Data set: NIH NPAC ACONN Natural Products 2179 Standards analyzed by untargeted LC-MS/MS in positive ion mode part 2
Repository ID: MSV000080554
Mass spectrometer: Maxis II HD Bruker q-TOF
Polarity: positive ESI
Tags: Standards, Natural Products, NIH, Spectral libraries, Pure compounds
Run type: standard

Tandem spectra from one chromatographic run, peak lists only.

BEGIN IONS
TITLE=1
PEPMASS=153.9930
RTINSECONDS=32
97.0066 100
79.0196 59
78.9954 51
140.9818 47
90.9459 35
142.9748 28
150.9510 28
123.0085 25
134.9206 21
143.0120 19
116.9090 18
108.9865 17
109.0123 15
88.9748 15
END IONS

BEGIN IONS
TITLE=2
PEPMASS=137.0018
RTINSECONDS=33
95.0088 100
104.0134 72
86.9922 69
95.9985 68
86.0038 34
77.9865 27
78.9950 16
97.0013 12
87.9285 9
120.9667 7
72.9395 7
105.0126 7
116.0058 6
87.9986 6
END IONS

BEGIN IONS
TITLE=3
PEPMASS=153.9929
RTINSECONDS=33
78.9969 100
97.0082 95
79.0228 54
134.9218 45
122.9665 33
120.9374 32
138.9989 30
104.9926 27
140.9780 26
123.9821 25
72.9357 23
150.9693 22
126.9993 21
102.0114 21
END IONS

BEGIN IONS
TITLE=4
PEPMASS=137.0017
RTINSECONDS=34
95.0091 100
86.9921 79
95.9979 49
104.0131 41
77.9859 36
86.0017 30
97.0039 18
116.0055 16
99.0068 10
125.0099 10
102.9540 9
108.0126 7
126.0018 6
101.9988 5
END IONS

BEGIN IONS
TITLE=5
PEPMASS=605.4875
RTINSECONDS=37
170.9568 100
545.4869 84
152.9481 54
155.9350 28
545.9941 19
137.9234 14
188.9671 14
247.9291 11
566.4856 10
489.4803 10
173.9428 10
546.4910 9
575.4926 9
536.4847 9
END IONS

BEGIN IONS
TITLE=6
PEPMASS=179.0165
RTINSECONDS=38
101.0029 100
159.0074 78
140.0110 64
142.9752 40
110.0085 18
174.9839 14
99.0027 8
140.9954 7
134.9567 6
98.0033 6
143.9850 6
97.0064 5
119.0150 5
79.0093 5
END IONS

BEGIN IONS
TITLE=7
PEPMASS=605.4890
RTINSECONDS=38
545.4902 100
170.9575 75
152.9464 50
188.9660 15
545.9897 14
575.4906 13
321.9253 13
155.9345 12
137.9217 11
536.4801 10
546.4846 10
566.4849 9
247.9364 8
527.4719 7
END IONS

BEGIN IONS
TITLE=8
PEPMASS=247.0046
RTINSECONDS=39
159.0067 100
187.0031 80
186.9280 62
143.0120 54
171.9075 41
143.9838 34
168.9911 30
189.9163 27
153.8912 22
140.9955 19
125.0015 19
90.9019 11
168.9143 11
108.9140 9
END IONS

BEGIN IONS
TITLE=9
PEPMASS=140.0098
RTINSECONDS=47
97.0094 100
99.0033 47
124.9660 37
78.9979 25
80.9924 22
88.9926 18
118.0152 17
90.9842 17
98.9887 15
117.0140 13
122.9788 12
120.8414 11
123.9751 11
101.9906 10
END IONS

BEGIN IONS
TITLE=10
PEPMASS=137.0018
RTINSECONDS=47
95.9992 100
86.9922 92
95.0094 78
104.0134 45
86.0031 41
108.0110 17
76.9993 17
77.9875 15
125.0100 13
116.0050 11
87.9278 10
98.9840 7
80.0130 7
99.0061 6
END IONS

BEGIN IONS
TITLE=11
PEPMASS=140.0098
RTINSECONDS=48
97.0083 100
99.0022 65
78.9969 63
124.9645 60
119.0148 30
97.9799 23
125.0048 21
131.9975 21
92.9915 18
125.9710 17
110.9847 14
76.9452 11
122.9696 11
124.0124 11
END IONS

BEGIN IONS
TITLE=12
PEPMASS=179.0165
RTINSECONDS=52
101.0029 100
159.0071 80
140.0121 59
142.9754 57
134.9533 20
143.9828 19
174.9850 15
138.9691 12
119.0129 10
124.9611 9
78.9966 9
90.9467 8
152.9680 7
127.0086 7
END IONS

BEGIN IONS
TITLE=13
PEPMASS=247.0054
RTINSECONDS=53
159.0072 100
187.0005 53
143.0119 38
186.9284 37
168.9926 31
171.9015 27
143.9827 24
125.0011 22
168.9169 21
140.9973 21
153.8949 16
90.9049 11
108.9120 8
125.9764 7
END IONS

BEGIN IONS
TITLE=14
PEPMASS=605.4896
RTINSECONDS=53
170.9575 100
152.9480 62
545.4922 47
155.9355 26
566.4813 15
545.9952 12
565.9683 11
321.9265 11
95.0100 10
173.9402 8
247.9310 7
188.9693 7
150.9524 7
575.9804 7
END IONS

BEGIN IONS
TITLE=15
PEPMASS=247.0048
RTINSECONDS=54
159.0072 100
187.0025 84
186.9276 66
143.0117 46
143.9833 40
168.9927 38
171.9044 38
140.9944 27
168.9171 22
125.0020 20
153.8930 16
189.9158 14
90.9040 14
109.9779 9
END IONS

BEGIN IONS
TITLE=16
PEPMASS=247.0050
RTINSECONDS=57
159.0064 100
187.0015 91
143.9824 51
171.9035 49
186.9280 49
143.0116 48
125.0014 43
153.8935 30
168.9166 22
168.9913 20
189.9126 17
140.9933 16
171.9779 10
90.9018 9
END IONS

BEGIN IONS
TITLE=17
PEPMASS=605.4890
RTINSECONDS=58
170.9587 100
545.4909 85
152.9470 54
155.9354 26
565.9651 23
575.4943 21
188.9673 20
545.9869 16
536.4818 12
566.4860 12
546.4816 12
173.9456 10
175.9888 10
137.9208 9
END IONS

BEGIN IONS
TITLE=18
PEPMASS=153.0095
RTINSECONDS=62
97.0063 100
78.9976 37
79.0209 31
101.0128 27
141.0148 27
140.9811 21
118.0169 20
123.0109 19
109.0136 17
141.9844 17
122.9673 10
74.9301 9
108.9906 8
104.9956 8
END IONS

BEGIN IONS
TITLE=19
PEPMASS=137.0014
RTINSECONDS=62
95.0080 100
104.0144 71
86.9926 60
95.9971 56
77.9870 33
86.0024 26
87.9958 14
81.9936 5
86.9166 5
116.0058 5
103.9243 5
117.0029 5
102.9535 5
118.9872 4
END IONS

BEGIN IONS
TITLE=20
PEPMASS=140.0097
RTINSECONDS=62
97.0065 100
78.9944 56
110.0054 38
124.9625 29
97.0252 22
76.9632 21
80.9863 18
80.0263 16
131.9963 15
126.9811 15
125.9715 14
119.0136 13
108.9989 12
117.9713 8
END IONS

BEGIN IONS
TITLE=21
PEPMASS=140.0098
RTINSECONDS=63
99.0031 100
97.0071 78
78.9951 57
117.0160 47
97.9964 33
125.9724 30
124.0065 23
104.9988 20
111.9985 18
128.9948 17
122.9745 17
88.9905 16
79.0118 15
119.0136 15
END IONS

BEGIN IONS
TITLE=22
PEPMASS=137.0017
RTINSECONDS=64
95.0094 100
86.9926 95
95.9996 54
104.0145 38
86.0023 32
77.9861 24
116.0070 17
125.0204 6
107.9940 6
73.9794 5
117.0045 5
90.0000 5
129.0869 3
97.0019 2
END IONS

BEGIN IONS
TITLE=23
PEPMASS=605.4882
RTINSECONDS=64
170.9568 100
545.4872 90
152.9470 65
188.9673 25
137.9243 23
171.9594 20
575.4882 20
155.9340 18
545.9832 18
544.4882 16
489.4621 9
566.4979 9
246.9129 8
247.9327 8
END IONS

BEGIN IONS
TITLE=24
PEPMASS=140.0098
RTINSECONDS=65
97.0072 100
99.0030 83
124.9634 50
78.9962 47
110.0080 40
90.9852 24
95.0022 19
98.9846 18
84.0425 18
80.9918 15
117.0144 14
108.9711 12
88.0005 12
118.9819 12
END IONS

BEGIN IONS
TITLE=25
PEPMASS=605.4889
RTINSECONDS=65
545.4901 100
170.9590 94
152.9482 53
150.9513 28
155.9344 21
545.9849 18
565.9661 16
172.9526 11
544.4930 9
173.9428 8
188.9672 8
247.9305 8
575.4933 8
299.9243 7
END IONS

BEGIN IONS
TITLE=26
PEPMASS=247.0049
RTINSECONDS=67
159.0072 100
187.0025 65
186.9290 43
171.9063 35
168.9907 33
153.8927 28
143.0125 27
168.9171 24
125.0035 18
140.9968 12
143.9842 12
90.9050 8
97.0083 7
169.9218 6
END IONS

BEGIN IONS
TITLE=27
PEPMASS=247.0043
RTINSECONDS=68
159.0065 100
186.9288 67
187.0036 62
143.0135 45
143.9842 38
168.9908 35
125.0014 32
171.9048 25
153.8959 20
90.9049 15
168.9176 14
140.9963 11
117.0148 5
125.9703 4
END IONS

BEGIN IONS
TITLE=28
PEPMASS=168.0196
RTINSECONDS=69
108.0175 100
101.9997 71
100.0008 66
109.0067 47
101.0043 43
138.0177 33
110.0092 25
88.0090 23
91.9880 21
111.0019 15
137.0053 14
100.9882 13
102.9708 13
118.9995 12
END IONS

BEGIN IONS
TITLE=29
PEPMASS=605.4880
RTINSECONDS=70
170.9578 100
545.4891 61
152.9456 49
137.9243 22
155.9327 18
545.9924 16
321.9300 15
575.4778 12
247.9322 12
188.9664 10
565.9573 9
527.4863 8
453.9521 8
150.9507 7
END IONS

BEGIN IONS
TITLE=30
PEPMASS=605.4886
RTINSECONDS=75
545.4885 100
170.9571 89
152.9464 54
545.9952 40
188.9673 35
155.9334 20
137.9234 17
150.9551 13
575.4849 13
566.4850 12
172.9509 11
173.9449 11
546.4841 11
144.9885 10
END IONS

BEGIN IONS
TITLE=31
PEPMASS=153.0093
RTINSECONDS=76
97.0072 100
78.9967 52
141.0157 36
140.9824 34
101.0125 32
123.0077 24
110.0179 18
79.0210 15
132.0131 11
114.9910 11
122.9687 11
106.9727 11
104.9954 10
141.9877 9
END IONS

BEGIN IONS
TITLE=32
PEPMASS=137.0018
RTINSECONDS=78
95.9986 100
95.0090 57
104.0150 57
86.9927 52
116.0052 45
77.9865 35
86.0013 19
99.0043 16
87.9274 12
87.9981 11
125.0113 9
86.0990 7
134.9783 7
87.9056 6
END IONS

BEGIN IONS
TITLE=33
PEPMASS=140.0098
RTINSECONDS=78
97.0078 100
99.0024 45
80.9911 23
78.9701 18
124.9991 17
78.9883 17
96.9679 16
100.0257 11
124.9653 11
108.9991 10
122.9666 10
95.9617 9
108.9721 9
95.0303 8
END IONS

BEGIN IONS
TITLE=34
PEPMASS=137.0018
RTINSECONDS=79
86.9932 100
95.0094 100
95.9997 66
104.0140 57
116.0059 27
86.0018 26
77.9860 22
79.0195 9
96.9945 7
116.9947 7
87.9341 5
81.9733 5
97.0696 5
102.9729 5
END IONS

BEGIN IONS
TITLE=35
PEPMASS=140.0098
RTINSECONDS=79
80.9916 100
99.0027 82
97.0064 72
78.9933 31
109.9789 29
97.9944 25
123.9792 22
119.0122 21
122.9849 21
113.0140 20
118.9930 19
104.9621 19
125.0019 19
124.9587 18
END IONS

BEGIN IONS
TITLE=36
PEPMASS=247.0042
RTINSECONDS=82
159.0067 100
186.9281 37
143.0114 35
187.0022 33
171.9048 30
168.9922 21
124.9987 17
189.9145 16
140.9968 16
143.9832 15
168.9188 13
153.8930 13
108.9138 10
109.9773 5
END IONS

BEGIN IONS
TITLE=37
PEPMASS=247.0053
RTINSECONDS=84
159.0065 100
187.0017 67
186.9291 59
143.0130 47
171.9050 35
168.9170 33
143.9841 28
168.9939 26
153.8949 19
125.0019 19
140.9968 15
189.9240 13
90.9025 13
142.9752 8
END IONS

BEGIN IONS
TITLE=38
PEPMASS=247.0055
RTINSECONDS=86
159.0066 100
187.0022 78
143.0122 75
186.9274 71
125.0016 60
168.9932 53
143.9830 52
171.9046 46
140.9954 31
168.9164 25
153.8937 22
125.9727 19
90.9014 18
189.9136 16
END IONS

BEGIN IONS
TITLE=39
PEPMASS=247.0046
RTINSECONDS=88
159.0075 100
187.0026 71
186.9295 64
168.9894 48
143.0122 42
153.8958 35
143.9824 34
125.0017 34
168.9186 29
171.9055 28
90.9038 13
189.9127 12
171.9833 9
204.9430 8
END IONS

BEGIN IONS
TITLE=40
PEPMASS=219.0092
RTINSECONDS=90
159.0072 100
143.9817 27
140.9957 20
125.9731 13
219.0106 12
134.9546 10
158.9555 9
143.9373 6
160.0102 5
97.0089 5
78.9869 4
206.9976 4
117.0250 3
99.0047 3
END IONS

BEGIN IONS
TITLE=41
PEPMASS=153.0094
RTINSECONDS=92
97.0066 100
78.9982 48
110.0197 35
123.0099 15
141.0152 14
140.9756 13
141.9889 12
109.0109 11
104.9886 11
122.9676 9
142.9922 8
106.9725 8
90.9498 7
101.0113 6
END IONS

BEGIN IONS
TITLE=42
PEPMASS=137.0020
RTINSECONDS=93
95.0095 100
86.9932 88
95.9987 73
104.0130 72
86.0021 24
77.9874 22
87.9953 19
97.0044 17
80.0139 12
87.9286 12
108.0091 8
116.0090 8
107.9885 8
118.9953 8
END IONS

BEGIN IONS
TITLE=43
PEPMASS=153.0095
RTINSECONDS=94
97.0074 100
78.9954 37
123.0085 20
140.9795 18
104.9923 17
122.9685 12
101.0136 12
109.0121 11
141.9869 10
90.9786 9
88.9927 8
118.0183 8
115.0144 7
141.0149 7
END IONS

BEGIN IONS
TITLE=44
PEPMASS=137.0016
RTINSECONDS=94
95.0088 100
95.9988 87
86.9933 73
104.0130 45
116.0059 26
77.9866 18
125.0096 14
79.0189 14
86.0111 12
99.0020 11
80.0134 10
105.0080 10
77.9709 9
78.9941 8
END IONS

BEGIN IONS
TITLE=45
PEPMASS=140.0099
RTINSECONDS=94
97.0078 100
99.0053 55
78.9948 54
110.0114 51
131.9951 49
119.0126 43
80.9924 31
111.0046 29
124.9680 28
108.9932 26
98.0093 25
79.0212 20
122.9857 11
104.9392 10
END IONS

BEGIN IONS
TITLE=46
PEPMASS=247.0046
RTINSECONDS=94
159.0052 100
187.0033 50
186.9275 49
168.9904 48
143.9825 45
168.9190 39
171.9052 36
140.9971 34
143.0112 29
153.8940 20
189.9196 10
108.9134 10
204.9333 9
125.0003 8
END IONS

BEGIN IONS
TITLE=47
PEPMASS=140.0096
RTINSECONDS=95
97.0062 100
78.9973 50
124.9629 40
108.9927 27
104.9748 25
104.9971 17
90.9748 16
101.9957 13
80.9924 13
126.9782 13
92.9734 10
111.9540 10
125.9756 9
99.0034 9
END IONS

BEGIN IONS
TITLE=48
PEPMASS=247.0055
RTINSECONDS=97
159.0063 100
187.0001 59
186.9299 55
143.0125 53
171.9053 47
168.9925 39
153.8919 33
168.9179 31
125.0004 19
143.9844 15
90.9024 13
189.9128 13
160.0099 10
204.9372 9
END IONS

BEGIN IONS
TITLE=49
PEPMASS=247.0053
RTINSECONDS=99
159.0075 100
187.0025 74
186.9287 60
143.9833 55
171.9049 47
168.9918 35
143.0123 32
140.9976 24
90.9029 21
168.9189 19
153.8953 17
124.9994 15
189.9185 10
171.9743 5
END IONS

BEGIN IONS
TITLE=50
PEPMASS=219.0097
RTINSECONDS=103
159.0060 100
143.9848 44
140.9952 15
99.0028 13
125.9727 12
158.9549 7
219.0076 7
143.9308 6
117.0159 5
118.9399 5
170.9928 5
144.9662 5
153.9266 4
168.9523 4
END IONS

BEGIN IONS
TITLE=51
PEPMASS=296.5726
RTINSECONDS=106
106.0654 100
236.9852 65
134.0592 51
237.0311 39
279.0352 39
219.0220 37
226.0377 33
199.0307 33
189.0076 29
176.9817 29
98.9761 26
201.0105 24
158.9987 24
268.0533 23
END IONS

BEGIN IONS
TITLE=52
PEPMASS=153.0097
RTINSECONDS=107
141.0159 100
97.0072 92
101.0118 77
104.9958 54
123.0086 49
78.9970 46
140.9819 43
90.9741 25
79.0206 24
118.0174 23
110.0192 22
109.0126 20
106.9723 18
118.9861 18
END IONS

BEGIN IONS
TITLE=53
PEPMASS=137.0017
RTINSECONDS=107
95.9983 100
86.9928 93
95.0094 68
86.0034 59
104.0143 46
116.0045 42
87.9966 25
118.9924 15
77.9837 14
115.9803 11
95.0826 10
76.9975 10
80.9987 9
99.0065 9
END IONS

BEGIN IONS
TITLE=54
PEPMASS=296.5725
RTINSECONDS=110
236.9847 100
176.9808 30
134.0609 26
218.9733 12
174.9846 12
106.0635 9
165.0076 8
134.0399 7
201.0159 7
147.0106 7
182.0437 6
158.9724 6
162.0402 6
279.0400 6
END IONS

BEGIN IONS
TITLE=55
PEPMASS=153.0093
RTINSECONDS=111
97.0071 100
78.9963 60
140.9794 40
136.0403 33
110.0184 26
109.0121 26
141.0145 22
94.0300 19
123.0070 18
108.9924 17
122.9732 13
90.9791 12
139.0012 11
104.9966 11
END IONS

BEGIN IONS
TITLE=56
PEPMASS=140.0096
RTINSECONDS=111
97.0065 100
99.0024 74
80.9931 24
86.0097 16
119.0111 14
78.9923 13
88.9941 12
80.0048 11
125.9474 11
124.9658 10
96.0440 10
104.0135 10
121.9881 10
108.9693 9
END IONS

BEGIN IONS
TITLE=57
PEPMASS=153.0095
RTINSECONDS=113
97.0089 100
78.9944 50
123.0073 18
101.0141 18
141.9872 18
110.0189 16
104.9936 16
109.0123 13
141.0148 13
79.0232 12
138.9997 11
90.9783 11
108.9888 10
118.0166 9
END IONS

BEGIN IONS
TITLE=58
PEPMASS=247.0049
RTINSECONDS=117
159.0079 100
186.9284 82
143.0116 70
143.9836 69
187.0011 67
171.9056 45
168.9939 43
168.9173 42
156.0802 29
125.0025 27
189.9150 26
153.8957 25
140.9940 21
90.9023 14
END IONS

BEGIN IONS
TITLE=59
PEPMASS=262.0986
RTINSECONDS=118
98.9748 100
116.9863 49
158.9971 44
134.9953 32
176.9921 26
177.0090 22
107.0806 15
173.1291 12
195.0014 12
214.0850 10
93.0698 10
131.0852 10
195.0591 9
105.0681 8
END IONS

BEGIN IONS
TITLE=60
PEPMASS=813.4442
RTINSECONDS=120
209.1534 100
279.1213 35
167.1437 27
151.1129 19
210.1552 16
121.1024 16
463.1546 16
163.1474 14
153.0906 14
107.0874 14
191.1430 13
215.1019 11
83.0845 10
227.1644 10
END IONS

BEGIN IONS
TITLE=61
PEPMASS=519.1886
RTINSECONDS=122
279.1230 100
215.1066 30
159.0800 27
187.1126 20
187.0758 17
261.1134 16
280.1262 12
243.1017 12
197.0971 11
131.0853 9
169.1019 8
79.0206 7
159.1163 7
233.1192 6
END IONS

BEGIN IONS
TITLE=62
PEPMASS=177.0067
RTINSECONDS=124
95.0088 100
104.0139 59
96.0061 44
116.0060 31
86.0026 24
86.9971 18
117.0044 16
147.0053 16
97.0037 13
125.0106 13
118.0006 11
105.0119 9
118.9969 8
76.9982 8
END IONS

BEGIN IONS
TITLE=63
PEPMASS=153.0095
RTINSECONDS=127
97.0074 100
141.0178 59
78.9971 35
104.9944 33
123.0068 25
110.0199 21
126.9982 19
118.0152 18
139.0011 17
106.9755 15
79.0226 10
140.9807 10
141.9879 9
109.0128 9
END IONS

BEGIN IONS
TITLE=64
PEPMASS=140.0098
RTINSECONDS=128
99.0023 100
97.0076 92
78.9946 71
124.9660 66
101.9932 50
117.0102 37
110.0087 27
80.9949 22
122.9810 21
121.9957 16
119.0103 16
125.9707 15
137.9495 15
95.0062 14
END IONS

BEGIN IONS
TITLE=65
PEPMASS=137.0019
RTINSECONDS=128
95.0087 100
86.9920 88
95.9988 82
104.0138 71
86.0036 41
116.0057 23
77.9883 22
97.0021 8
125.0091 7
76.9978 7
88.9930 7
106.9990 7
102.9522 6
105.0035 6
END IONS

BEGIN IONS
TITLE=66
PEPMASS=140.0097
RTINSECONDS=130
97.0080 100
99.0011 38
120.9908 24
124.9645 23
78.9955 21
80.9918 20
119.0142 13
109.9770 13
104.9736 12
116.9963 10
125.9725 10
122.9696 9
110.0107 8
101.9893 8
END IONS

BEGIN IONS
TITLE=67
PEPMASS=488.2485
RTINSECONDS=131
326.1987 100
308.1863 87
231.1398 17
327.2021 17
326.1131 15
203.1437 14
309.1889 14
249.1476 14
365.0691 13
163.0321 13
213.1273 12
427.0730 12
134.9855 12
327.1780 12
END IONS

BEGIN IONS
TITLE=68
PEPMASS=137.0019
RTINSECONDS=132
95.0092 100
95.9989 74
104.0135 67
86.9920 62
77.9878 31
86.0006 30
125.0132 15
116.0065 14
97.0017 7
105.0002 7
78.9969 6
120.9645 5
107.9925 5
99.0058 5
END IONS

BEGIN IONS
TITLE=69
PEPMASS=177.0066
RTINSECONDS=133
95.0089 100
104.0138 35
96.0048 34
86.0023 33
116.0060 29
117.0030 18
105.0133 11
97.0061 10
86.9997 10
147.0072 9
126.0084 9
118.0015 8
146.0062 8
125.0100 7
END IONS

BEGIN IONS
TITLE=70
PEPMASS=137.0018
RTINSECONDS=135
95.0083 100
86.9924 91
95.9993 81
104.0154 64
86.0032 43
116.0054 28
77.9863 25
125.0093 16
106.9995 10
76.9949 9
118.9477 5
100.9910 5
112.9090 5
87.9257 4
END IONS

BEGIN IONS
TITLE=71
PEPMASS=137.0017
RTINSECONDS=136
95.0103 100
86.9927 70
104.0153 56
95.9985 52
116.0056 30
86.0036 29
77.9871 18
109.9876 10
118.9475 7
105.0097 7
97.0047 7
106.9993 5
76.9959 5
103.9938 4
END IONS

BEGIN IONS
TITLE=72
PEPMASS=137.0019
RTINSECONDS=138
95.9990 100
95.0091 82
86.9933 68
104.0152 41
86.0023 23
77.9880 21
116.0062 15
76.9972 11
87.9290 11
125.0105 11
106.9984 6
102.9523 5
84.0867 5
97.0042 5
END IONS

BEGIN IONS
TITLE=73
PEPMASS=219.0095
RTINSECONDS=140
159.0069 100
143.9827 35
99.0031 10
219.0107 10
125.9710 10
158.9562 9
145.9767 7
140.9961 7
176.9675 6
143.9286 5
199.9935 4
78.9955 3
201.0013 3
97.9894 3
END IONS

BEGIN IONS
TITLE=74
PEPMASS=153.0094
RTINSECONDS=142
97.0081 100
78.9965 43
141.0169 29
140.9776 14
139.0004 13
123.0091 12
101.0119 12
109.0121 12
90.9813 11
110.0212 11
104.9949 8
81.0002 7
104.9608 6
141.9839 6
END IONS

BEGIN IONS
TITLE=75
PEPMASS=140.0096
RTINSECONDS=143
97.0074 100
78.9962 51
80.9906 38
99.0025 34
110.0121 32
124.9667 27
101.9946 27
122.9681 26
90.9890 21
117.0117 20
122.9839 16
73.8959 12
127.9542 12
88.9891 11
END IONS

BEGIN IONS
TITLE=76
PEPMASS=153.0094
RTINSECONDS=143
97.0067 100
101.0133 39
110.0182 37
141.0165 36
78.9968 29
140.9807 16
79.0217 16
104.9954 15
123.0072 15
141.9910 13
139.0006 12
108.9894 9
90.9805 9
122.9674 8
END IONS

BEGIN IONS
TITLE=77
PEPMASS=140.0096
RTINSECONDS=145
97.0080 100
80.9924 40
88.9901 34
124.9632 26
99.0012 26
110.0083 25
115.0193 16
122.9880 15
117.0128 15
119.0151 14
78.9962 13
106.0105 10
98.9834 9
76.9626 9
END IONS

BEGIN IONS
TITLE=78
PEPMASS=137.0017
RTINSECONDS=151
95.0091 100
95.9992 96
86.9932 91
104.0134 47
77.9862 24
86.0024 24
87.9986 14
97.0001 9
125.0108 7
116.0055 6
84.0459 4
87.9315 4
99.0059 4
105.0146 4
END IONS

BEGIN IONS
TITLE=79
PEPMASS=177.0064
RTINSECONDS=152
95.0088 100
104.0142 52
86.0033 33
116.0057 27
96.0028 26
117.0053 15
86.9946 13
125.0105 12
97.0038 11
126.0094 10
147.0042 9
105.0151 7
146.0082 7
118.0010 6
END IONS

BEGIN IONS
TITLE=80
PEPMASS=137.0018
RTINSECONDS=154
86.9927 100
95.0088 77
95.9986 62
86.0033 42
104.0141 38
77.9878 37
116.0038 16
97.0030 8
87.9283 8
76.9985 7
108.0156 6
102.9533 5
101.9549 4
120.9789 4
END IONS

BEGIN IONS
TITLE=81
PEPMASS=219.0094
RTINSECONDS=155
159.0071 100
143.9827 34
219.0103 17
140.9965 17
158.9557 12
99.0022 8
125.9725 7
145.9765 6
143.9351 6
122.9847 5
196.9567 4
161.0106 4
134.9597 4
143.0284 3
END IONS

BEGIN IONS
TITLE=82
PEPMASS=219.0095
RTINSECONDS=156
159.0077 100
143.9823 57
140.9960 23
219.0070 13
125.9738 13
99.0031 11
144.9729 7
158.9617 7
160.9986 7
158.9461 6
140.9554 5
142.9737 5
163.9524 5
201.1584 4
END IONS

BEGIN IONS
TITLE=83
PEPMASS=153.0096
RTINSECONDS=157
97.0081 100
78.9948 48
140.9789 37
101.0134 31
104.9935 31
141.9878 30
118.0174 27
90.9486 22
141.0149 21
142.9866 21
109.0112 20
123.0108 17
150.9680 15
79.0257 15
END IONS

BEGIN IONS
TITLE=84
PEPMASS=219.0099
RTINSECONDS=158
159.0073 100
143.9823 41
140.9981 17
125.9707 12
219.0086 10
81.0178 6
127.9102 5
120.9902 5
200.9946 5
168.9447 5
79.0192 4
90.9499 4
97.0116 4
170.9556 4
END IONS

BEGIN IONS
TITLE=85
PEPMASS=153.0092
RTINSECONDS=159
97.0076 100
101.0119 32
78.9944 28
110.0183 24
139.0005 14
108.9891 13
118.0176 13
141.0172 13
141.9875 13
104.9962 9
123.0056 9
74.9320 8
79.0200 8
122.9695 7
END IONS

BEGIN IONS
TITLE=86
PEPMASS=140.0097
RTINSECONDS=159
99.0021 100
97.0056 91
127.9586 27
124.9642 22
110.0098 19
90.9842 17
122.9684 15
117.0082 15
125.0011 13
79.0164 11
123.9764 11
95.0275 10
80.9907 10
96.9712 10
END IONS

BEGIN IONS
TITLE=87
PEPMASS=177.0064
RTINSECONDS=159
95.0086 100
104.0139 39
86.0030 24
116.0056 20
96.0083 18
86.9987 17
97.0058 12
147.0054 12
117.0045 11
118.0020 8
105.0127 8
125.0096 7
108.9969 6
77.9893 6
END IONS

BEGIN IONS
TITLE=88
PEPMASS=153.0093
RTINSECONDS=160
97.0077 100
123.0097 36
140.9795 35
109.0088 30
78.9940 24
141.0174 20
118.0174 19
101.0150 18
141.9895 15
90.9484 12
122.9694 10
138.9969 8
100.9973 7
138.9527 7
END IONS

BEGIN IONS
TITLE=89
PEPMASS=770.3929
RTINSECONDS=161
770.4017 100
110.0711 47
155.0818 19
742.4081 15
623.3318 15
285.1353 12
405.2253 11
257.1412 10
120.0789 10
552.2964 9
377.2312 9
338.1634 8
503.2420 6
624.3364 6
END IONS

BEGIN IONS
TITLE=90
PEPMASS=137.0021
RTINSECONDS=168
86.9926 100
95.0087 83
104.0139 56
95.9983 40
86.0026 25
116.0066 22
77.9868 15
97.0007 10
76.9984 10
125.0111 9
120.9641 5
87.0846 4
90.0828 4
85.9013 3
END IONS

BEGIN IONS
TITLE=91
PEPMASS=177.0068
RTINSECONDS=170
95.0091 100
104.0148 55
96.0052 24
86.0024 22
86.9979 16
116.0046 15
117.0033 11
147.0069 10
97.0048 10
125.0115 9
105.0139 8
87.9942 8
118.0013 6
146.0098 6
END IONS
